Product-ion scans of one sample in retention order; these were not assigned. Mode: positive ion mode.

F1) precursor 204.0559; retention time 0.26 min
84.081 18, 85.065 11, 97.028 6, 99.044 12, 102.091 100, 103.096 10, 109.027 6, 113.011 8, 119.019 13, 121.035 6, 131.020 11, 133.038 7, 143.022 11, 143.070 7, 145.043 14, 149.030 5, 155.020 10, 156.970 6, 161.029 11, 163.028 7, 163.047 5, 173.031 13, 174.987 6, 185.028 7, 202.180 37, 204.055 6

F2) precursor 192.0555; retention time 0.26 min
85.028 12, 97.030 28, 99.045 7, 101.009 37, 107.048 6, 111.004 6, 113.008 34, 115.007 6, 115.027 10, 119.019 60, 121.014 6, 123.001 10, 123.029 6, 127.023 9, 131.018 73, 132.021 13, 133.032 13, 135.045 10, 137.027 16, 139.024 9, 143.018 39, 144.021 11, 145.018 8, 145.036 12, 149.029 38, 150.030 7, 155.020 52, 156.023 10, 157.015 6, 157.035 14, 161.029 46, 167.020 8, 173.029 100, 174.032 11, 175.037 13, 185.032 24

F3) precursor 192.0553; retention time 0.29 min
73.029 7, 81.035 7, 85.029 17, 97.027 11, 98.976 7, 101.008 40, 102.010 13, 113.009 38, 115.025 13, 119.020 61, 120.022 8, 121.018 8, 123.007 11, 131.018 71, 132.020 16, 133.018 12, 133.032 13, 137.008 8, 137.029 18, 138.031 7, 139.024 11, 143.019 62, 145.032 9, 149.030 33, 155.019 66, 156.022 9, 157.033 15, 161.029 49, 162.033 8, 163.028 7, 163.045 9, 167.017 11, 173.029 100, 174.030 16, 175.042 11, 185.028 23

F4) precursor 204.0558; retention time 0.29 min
81.070 6, 84.082 23, 85.065 17, 98.059 4, 98.975 8, 99.045 7, 102.011 4, 102.024 4, 102.091 100, 103.094 6, 113.007 6, 119.020 14, 123.120 4, 131.017 8, 133.037 5, 139.021 5, 143.018 8, 143.072 6, 145.050 16, 146.996 7, 149.010 5, 149.031 7, 155.020 6, 161.030 15, 163.045 4, 173.028 10, 185.033 4, 202.181 34

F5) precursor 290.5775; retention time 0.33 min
85.029 18, 97.029 30, 98.975 49, 110.012 15, 110.975 30, 116.985 18, 119.018 52, 125.018 16, 127.039 36, 128.023 43, 128.986 29, 134.024 19, 137.022 14, 140.022 18, 143.020 18, 146.023 35, 146.996 20, 149.028 15, 152.022 20, 155.028 75, 158.999 44, 161.028 47, 164.034 26, 170.033 33, 170.997 41, 173.028 17, 177.007 44, 182.033 29, 182.996 21, 189.007 60, 191.039 61, 200.045 100, 201.007 39, 207.018 19, 219.017 42, 237.028 24

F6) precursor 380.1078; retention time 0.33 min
85.029 1, 119.018 1, 127.039 2, 128.022 1, 134.023 1, 140.022 1, 146.024 3, 149.029 2, 152.024 1, 155.029 9, 158.996 2, 161.028 5, 163.026 1, 164.033 4, 170.034 4, 170.998 2, 177.007 2, 179.039 1, 182.034 4, 189.008 3, 191.039 16, 200.044 39, 201.009 2, 201.043 3, 203.052 100, 204.055 4, 207.015 1, 209.050 3, 219.018 3, 237.029 3, 255.041 1

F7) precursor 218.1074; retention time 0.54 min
81.072 15, 95.049 19, 97.006 10, 98.975 19, 105.035 91, 109.064 17, 110.973 12, 116.105 29, 116.988 10, 123.025 13, 127.006 12, 129.022 22, 130.030 10, 131.003 17, 137.060 16, 141.017 10, 145.019 11, 147.032 11, 149.015 13, 151.031 10, 156.138 33, 160.993 36, 163.028 11, 174.981 13, 179.001 47, 182.151 18, 189.005 11, 191.018 22, 197.011 77, 198.016 17, 200.166 15, 201.043 14, 215.021 100, 216.028 20, 218.107 72

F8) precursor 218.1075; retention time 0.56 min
105.034 81, 106.038 10, 113.058 13, 115.006 9, 116.106 14, 131.004 9, 134.944 9, 141.022 10, 143.003 10, 152.952 13, 156.139 51, 157.085 11, 160.991 20, 161.016 10, 162.973 11, 177.043 11, 179.000 31, 180.006 10, 189.046 11, 197.011 67, 200.942 9, 200.991 11, 215.023 100, 216.026 15, 218.108 66

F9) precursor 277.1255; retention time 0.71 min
105.034 5, 119.017 3, 133.017 3, 151.028 4, 163.028 6, 171.033 4, 173.049 4, 174.986 4, 185.048 6, 187.027 3, 189.043 8, 191.059 6, 197.012 4, 198.930 10, 199.028 5, 203.059 8, 205.039 4, 207.056 6, 209.069 5, 215.022 4, 215.059 8, 216.942 14, 217.941 3, 219.053 9, 233.069 5, 234.951 100, 235.950 14, 236.950 10, 237.064 4, 247.010 7, 252.962 29, 253.961 3, 254.959 5, 259.115 43, 275.113 4, 277.126 11

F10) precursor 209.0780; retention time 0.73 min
84.960 16, 93.057 7, 95.050 15, 104.958 10, 105.036 37, 120.951 12, 122.096 15, 122.969 9, 123.045 6, 137.023 13, 138.963 13, 140.978 12, 145.016 7, 149.060 17, 156.974 33, 157.017 11, 158.994 6, 161.010 6, 166.958 7, 167.071 7, 169.020 7, 171.033 7, 174.984 100, 175.987 6, 176.979 13, 183.028 6, 184.968 18, 185.010 7, 189.042 8, 193.075 6, 197.004 6, 197.051 6, 203.026 8, 203.059 9, 205.041 6, 209.079 6

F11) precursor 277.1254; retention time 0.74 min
131.003 4, 133.016 3, 147.034 4, 149.016 5, 163.027 3, 167.037 3, 169.017 3, 171.032 5, 174.989 4, 185.046 6, 189.043 7, 191.060 5, 197.013 4, 198.931 12, 201.044 5, 203.024 4, 203.059 4, 205.039 4, 207.056 9, 209.069 5, 215.022 7, 215.058 8, 216.941 16, 219.055 7, 229.004 4, 233.066 7, 234.951 100, 235.952 18, 236.948 9, 247.011 6, 252.962 31, 253.962 4, 259.114 50, 260.117 7, 275.109 7, 277.126 14

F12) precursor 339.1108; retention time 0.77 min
105.034 9, 123.044 3, 157.017 3, 157.084 26, 163.075 8, 167.073 3, 177.043 3, 187.025 3, 189.043 3, 199.028 3, 203.022 4, 207.054 5, 209.076 5, 210.037 3, 217.075 3, 221.028 3, 224.001 4, 237.072 4, 239.025 6, 242.004 4, 245.031 5, 247.020 4, 249.026 3, 249.070 3, 257.034 12, 258.964 4, 275.041 4, 285.026 3, 301.035 3, 305.026 3, 312.930 3, 314.925 5, 337.105 100, 339.111 5

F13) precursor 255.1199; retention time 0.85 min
81.072 4, 105.033 4, 137.059 5, 153.028 5, 156.977 6, 159.031 4, 165.021 4, 170.963 4, 171.030 6, 174.989 7, 177.040 5, 184.971 4, 189.044 14, 195.034 4, 198.933 15, 201.038 4, 203.023 4, 205.034 4, 205.991 4, 207.054 11, 214.021 4, 215.059 4, 216.941 17, 218.935 5, 223.995 5, 230.928 4, 231.056 5, 234.952 100, 235.950 14, 236.953 8, 242.010 7, 245.036 4, 248.941 5, 252.959 40, 253.000 4, 255.121 6

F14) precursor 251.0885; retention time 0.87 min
97.065 3, 109.064 5, 133.029 4, 137.026 5, 137.058 4, 147.055 3, 149.013 3, 149.056 4, 150.033 3, 151.039 11, 159.034 3, 161.057 3, 165.055 8, 174.986 5, 178.079 3, 179.001 3, 189.044 3, 195.032 5, 197.013 6, 198.928 12, 201.047 4, 203.021 3, 205.040 5, 215.024 6, 216.938 16, 217.070 4, 219.052 3, 223.053 4, 223.998 8, 227.019 4, 234.951 100, 235.952 5, 236.952 3, 242.010 5, 243.016 4, 245.030 5

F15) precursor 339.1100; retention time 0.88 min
105.036 6, 133.027 5, 151.037 7, 153.030 7, 157.084 9, 163.074 6, 179.002 4, 183.101 13, 191.028 6, 205.990 5, 207.057 6, 211.998 4, 215.063 5, 217.038 5, 221.016 5, 223.997 8, 227.023 4, 231.055 4, 232.050 4, 239.021 9, 241.052 4, 242.009 11, 245.033 7, 253.004 9, 257.035 17, 258.037 4, 258.962 5, 267.019 4, 275.044 12, 276.051 4, 285.031 6, 303.035 4, 308.906 5, 313.930 4, 337.104 100, 339.106 8

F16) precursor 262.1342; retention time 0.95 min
83.049 4, 107.085 6, 109.041 5, 118.045 10, 125.096 11, 127.008 4, 127.053 9, 129.022 4, 135.057 3, 141.023 4, 143.106 6, 144.063 15, 145.014 7, 151.072 6, 155.038 6, 162.080 11, 163.032 3, 165.024 4, 171.086 67, 173.048 5, 177.047 4, 180.091 28, 181.051 4, 187.028 4, 191.057 7, 198.149 7, 199.065 18, 205.039 4, 217.075 40, 218.076 5, 234.952 13, 235.086 9, 244.937 6, 252.962 4, 254.957 4, 262.134 100

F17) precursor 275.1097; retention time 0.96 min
107.086 5, 118.045 8, 127.050 6, 144.063 5, 145.016 4, 162.081 4, 163.027 6, 169.018 5, 171.086 10, 173.044 4, 175.029 3, 177.038 5, 180.091 7, 187.028 8, 191.055 5, 198.931 9, 199.065 6, 201.045 3, 201.074 3, 205.037 14, 207.050 3, 216.940 14, 217.073 13, 217.105 9, 218.080 3, 219.055 4, 221.074 3, 231.081 14, 234.951 100, 235.085 6, 235.951 9, 236.949 4, 252.963 28, 257.970 4, 259.115 18, 275.110 46

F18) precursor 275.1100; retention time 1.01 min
105.033 4, 109.063 3, 118.046 7, 127.051 3, 145.013 3, 161.047 3, 169.017 3, 170.966 3, 171.085 6, 173.017 3, 177.034 3, 180.092 4, 181.048 3, 187.027 11, 191.050 4, 198.933 9, 199.064 7, 203.057 3, 205.040 6, 207.051 3, 213.070 3, 216.940 21, 217.074 10, 217.106 13, 219.060 3, 229.072 3, 231.079 7, 234.951 100, 235.088 4, 235.950 10, 236.952 6, 252.962 34, 253.965 3, 254.961 4, 259.115 17, 275.111 71

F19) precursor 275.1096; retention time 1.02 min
84.961 2, 118.047 4, 127.051 2, 139.053 2, 145.017 3, 159.029 3, 170.962 5, 173.040 3, 177.037 3, 181.050 4, 183.031 2, 185.044 2, 187.030 3, 189.038 4, 191.052 2, 197.013 3, 198.931 9, 205.038 6, 207.053 2, 215.033 2, 215.059 3, 216.941 16, 217.075 8, 217.107 10, 231.081 6, 234.951 100, 235.952 12, 236.952 3, 241.038 2, 247.054 2, 247.077 3, 252.962 29, 253.959 5, 257.963 3, 259.114 17, 275.110 49

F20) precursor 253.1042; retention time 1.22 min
98.983 2, 105.036 4, 110.976 4, 123.043 3, 128.982 2, 131.086 2, 139.038 11, 151.039 3, 156.975 2, 157.017 2, 167.038 7, 169.017 4, 173.053 2, 174.028 2, 174.984 3, 183.033 3, 185.048 11, 193.018 4, 197.012 4, 198.930 11, 201.045 4, 203.059 16, 209.014 4, 211.026 3, 215.023 4, 216.941 13, 221.069 4, 227.022 6, 229.038 8, 234.952 100, 235.954 5, 236.950 6, 245.036 5, 247.051 7, 248.942 2, 253.107 3

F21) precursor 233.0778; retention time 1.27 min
56.968 25, 95.051 24, 97.066 30, 105.033 27, 105.048 23, 107.049 35, 125.059 22, 133.025 24, 137.057 24, 139.038 33, 151.038 23, 179.003 61, 181.049 28, 185.046 26, 197.016 56, 198.931 65, 211.028 23, 213.044 33, 215.021 97, 216.940 100, 229.036 23

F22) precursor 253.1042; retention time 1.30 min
105.036 5, 110.975 6, 123.044 9, 128.986 9, 139.005 4, 139.038 25, 140.041 4, 146.997 5, 151.037 6, 157.018 7, 165.997 4, 167.038 4, 169.018 5, 174.985 8, 178.999 4, 183.031 6, 184.002 6, 185.048 12, 187.030 5, 191.003 4, 197.012 7, 198.931 13, 201.043 5, 203.058 16, 209.011 6, 211.028 5, 215.021 4, 216.941 21, 227.022 11, 229.040 10, 234.951 100, 235.951 7, 236.950 8, 245.035 9, 247.049 7, 253.107 6

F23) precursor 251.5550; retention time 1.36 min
95.050 4, 98.975 8, 110.976 11, 116.988 4, 123.044 18, 128.986 16, 139.039 54, 140.043 8, 146.996 6, 147.043 10, 151.041 5, 160.989 4, 165.011 4, 165.996 5, 174.987 6, 178.999 7, 181.016 5, 183.030 7, 184.005 8, 185.010 5, 185.048 7, 191.001 9, 197.012 10, 198.929 12, 200.949 5, 202.016 8, 203.059 8, 209.010 8, 211.029 5, 215.018 5, 216.940 18, 227.024 19, 229.041 8, 234.951 100, 235.951 6, 245.034 21

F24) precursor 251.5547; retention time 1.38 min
98.977 11, 105.035 4, 110.976 21, 111.045 6, 123.044 19, 128.986 13, 139.039 65, 140.042 8, 146.998 8, 147.044 11, 151.040 4, 160.990 4, 163.010 4, 165.008 5, 165.996 8, 169.018 5, 179.000 6, 181.017 5, 181.042 5, 183.030 4, 184.006 9, 185.051 5, 187.027 4, 191.000 9, 192.036 4, 197.014 15, 198.930 12, 202.013 5, 209.012 15, 211.026 7, 215.023 11, 216.941 17, 227.023 30, 234.951 100, 235.955 7, 245.032 23

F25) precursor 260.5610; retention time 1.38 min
95.051 8, 105.033 11, 109.066 7, 123.043 9, 123.081 6, 128.986 8, 134.995 7, 139.040 10, 153.025 5, 189.048 7, 198.928 11, 199.056 6, 213.044 6, 217.073 17, 234.950 100, 235.953 17, 236.945 16, 244.931 8, 248.939 9, 252.956 18, 254.960 10, 255.955 6

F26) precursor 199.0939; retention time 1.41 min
79.057 5, 91.055 5, 95.051 9, 97.002 5, 99.046 4, 105.044 12, 106.990 11, 107.050 6, 115.007 4, 120.953 5, 121.066 6, 125.002 12, 127.004 5, 133.028 4, 138.962 12, 152.949 5, 156.971 22, 158.971 25, 174.983 100, 175.985 9, 176.981 78, 177.981 6, 179.001 11, 181.089 5, 183.031 8, 184.966 4, 192.984 7, 194.992 24, 197.011 9

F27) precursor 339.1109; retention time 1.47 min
105.034 7, 123.044 5, 139.039 14, 140.041 5, 163.076 4, 189.056 4, 197.012 4, 215.022 4, 217.078 3, 227.026 3, 253.075 3, 257.070 4, 258.964 5, 279.043 5, 294.919 3, 295.915 3, 303.045 9, 307.034 3, 308.907 5, 321.060 3, 337.106 100, 337.201 3, 339.115 5

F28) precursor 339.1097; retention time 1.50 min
105.034 6, 139.038 23, 163.077 6, 184.168 4, 191.033 6, 192.034 4, 203.057 3, 215.058 3, 223.090 4, 248.934 5, 258.962 6, 263.017 4, 277.042 4, 279.052 4, 295.042 3, 295.919 4, 303.045 10, 313.929 3, 321.057 6, 337.104 100, 339.111 10

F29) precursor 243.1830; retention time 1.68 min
81.070 13, 84.081 11, 84.961 4, 91.055 4, 95.085 3, 98.975 11, 102.091 100, 103.091 4, 105.031 3, 116.987 6, 123.117 28, 124.122 3, 127.008 3, 128.107 13, 133.014 3, 135.003 3, 139.009 3, 149.094 4, 169.017 3, 171.063 3, 173.051 3, 177.006 3, 177.045 3, 179.039 4, 181.049 21, 182.054 6, 184.169 4, 197.014 5, 197.049 5, 199.030 3, 199.064 3, 213.041 4, 215.058 7, 217.069 5, 234.953 4, 241.143 3

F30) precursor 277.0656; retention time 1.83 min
105.032 4, 134.944 3, 137.060 2, 149.060 2, 151.040 7, 152.957 2, 158.928 2, 167.070 2, 170.960 2, 174.983 2, 177.045 2, 188.974 2, 197.013 3, 197.046 2, 198.929 7, 199.928 2, 213.035 1, 215.020 2, 216.941 18, 217.037 3, 217.940 2, 229.065 2, 231.047 3, 234.951 100, 235.048 3, 235.953 10, 236.952 11, 241.041 2, 248.940 2, 250.939 1, 252.963 27, 253.956 4, 254.961 5, 257.967 2, 258.961 2, 275.031 2

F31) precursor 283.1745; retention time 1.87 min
89.060 16, 105.034 12, 133.087 10, 137.058 9, 151.037 8, 161.012 6, 174.985 9, 179.039 7, 181.017 15, 195.033 6, 197.012 7, 197.048 11, 198.052 6, 199.029 43, 213.042 11, 215.024 8, 215.057 19, 217.039 100, 221.051 6, 223.027 12, 223.093 11, 231.053 11, 232.054 5, 233.067 7, 234.949 6, 235.049 56, 237.037 10, 239.033 8, 239.059 8, 241.038 18, 245.075 6, 259.048 29, 261.029 8, 265.033 13, 265.139 16, 281.136 9

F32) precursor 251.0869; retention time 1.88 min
84.961 4, 105.036 7, 130.999 4, 133.064 4, 141.057 4, 147.980 5, 151.040 9, 154.029 4, 174.986 7, 181.043 5, 183.029 4, 198.932 13, 199.029 5, 216.942 22, 217.033 4, 234.951 100, 235.946 6, 243.017 4

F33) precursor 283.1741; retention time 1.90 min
89.060 10, 105.034 7, 137.060 24, 151.040 14, 161.013 9, 169.051 5, 171.031 8, 173.044 8, 174.983 9, 179.004 6, 179.035 5, 181.017 18, 189.043 5, 197.012 10, 197.050 8, 199.028 55, 201.044 8, 213.043 10, 215.024 8, 215.060 19, 217.038 100, 218.042 6, 223.026 7, 223.092 6, 231.055 6, 233.068 6, 235.049 64, 237.037 9, 239.055 5, 241.038 17, 243.016 10, 259.049 24, 261.031 8, 265.030 17, 265.141 6, 281.140 9

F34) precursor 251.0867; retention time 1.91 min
84.960 2, 93.070 3, 98.976 3, 116.983 2, 131.086 2, 135.008 3, 147.026 3, 149.014 2, 151.039 10, 153.021 3, 154.029 3, 165.998 3, 167.003 4, 167.070 3, 173.012 3, 174.985 6, 179.001 5, 189.038 2, 197.015 6, 198.932 14, 199.029 4, 215.025 6, 215.059 3, 216.940 20, 217.043 4, 231.053 2, 234.951 100, 235.052 4, 246.007 4, 247.039 2

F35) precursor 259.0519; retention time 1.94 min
84.961 5, 105.033 10, 137.061 7, 141.024 4, 151.040 8, 155.035 4, 161.061 5, 171.034 4, 173.050 7, 181.018 10, 189.043 4, 197.013 5, 198.929 11, 199.027 27, 200.925 6, 201.050 4, 203.056 5, 212.919 5, 213.040 4, 215.022 7, 215.057 4, 216.940 11, 217.038 64, 218.041 8, 230.928 6, 231.053 5, 234.951 100, 235.048 23, 235.953 12, 236.053 4, 236.948 8, 241.037 7, 248.938 8, 252.959 30, 257.136 4, 259.049 5

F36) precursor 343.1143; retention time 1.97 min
105.033 100, 137.062 11, 155.037 6, 163.075 85, 164.079 10, 167.032 5, 174.986 6, 181.052 10, 183.055 5, 193.044 6, 199.029 18, 201.043 6, 215.020 6, 215.058 5, 217.039 37, 219.056 5, 221.062 7, 233.067 5, 234.952 6, 235.048 31, 237.040 5, 243.056 5, 257.077 5, 260.026 5, 261.030 6, 277.031 20, 281.028 6, 281.135 6, 283.114 9, 285.067 7, 305.022 13, 331.186 6, 331.215 5, 341.121 7, 341.266 9

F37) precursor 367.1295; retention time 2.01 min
105.035 5, 137.058 7, 145.017 8, 163.030 16, 179.004 4, 181.039 11, 189.043 12, 191.067 4, 205.039 5, 207.054 37, 215.061 3, 217.039 7, 225.019 3, 225.065 10, 231.052 4, 233.069 31, 234.070 4, 243.092 4, 251.081 49, 259.086 3, 277.055 4, 277.094 60, 278.100 7, 295.108 11, 321.123 100, 322.125 16, 365.136 71

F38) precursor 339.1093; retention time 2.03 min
105.032 10, 137.024 2, 137.063 3, 163.074 3, 197.008 3, 198.997 3, 199.028 5, 215.024 4, 217.036 8, 217.081 2, 233.072 3, 258.962 4, 269.921 3, 271.044 3, 275.048 4, 287.041 3, 290.901 2, 295.920 3, 305.056 4, 308.905 4, 313.215 3, 321.129 3, 323.043 2, 337.103 100, 339.112 8

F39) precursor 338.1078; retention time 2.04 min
137.062 27, 167.072 11, 181.017 16, 197.015 16, 217.038 23, 235.044 10, 242.015 11, 258.960 13, 275.043 17, 276.908 13, 287.046 12, 287.079 10, 294.919 51, 305.051 13, 312.927 31, 314.925 11, 338.108 100

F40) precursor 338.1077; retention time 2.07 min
105.033 13, 137.061 21, 199.027 10, 215.023 16, 217.003 12, 217.040 11, 219.055 11, 221.070 11, 227.056 9, 235.049 16, 260.019 13, 271.086 10, 275.048 15, 276.908 14, 276.975 11, 287.047 11, 290.893 9, 294.919 62, 295.926 11, 296.917 9, 305.053 10, 308.915 17, 312.927 24, 314.047 11, 314.928 11, 338.109 100

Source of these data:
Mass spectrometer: impact
Run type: blank
Method: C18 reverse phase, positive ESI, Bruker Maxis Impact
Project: SEED Grants - - Fecal
Keywords: GNPS, SEED Grants, Metabolomics, Fecal
Repository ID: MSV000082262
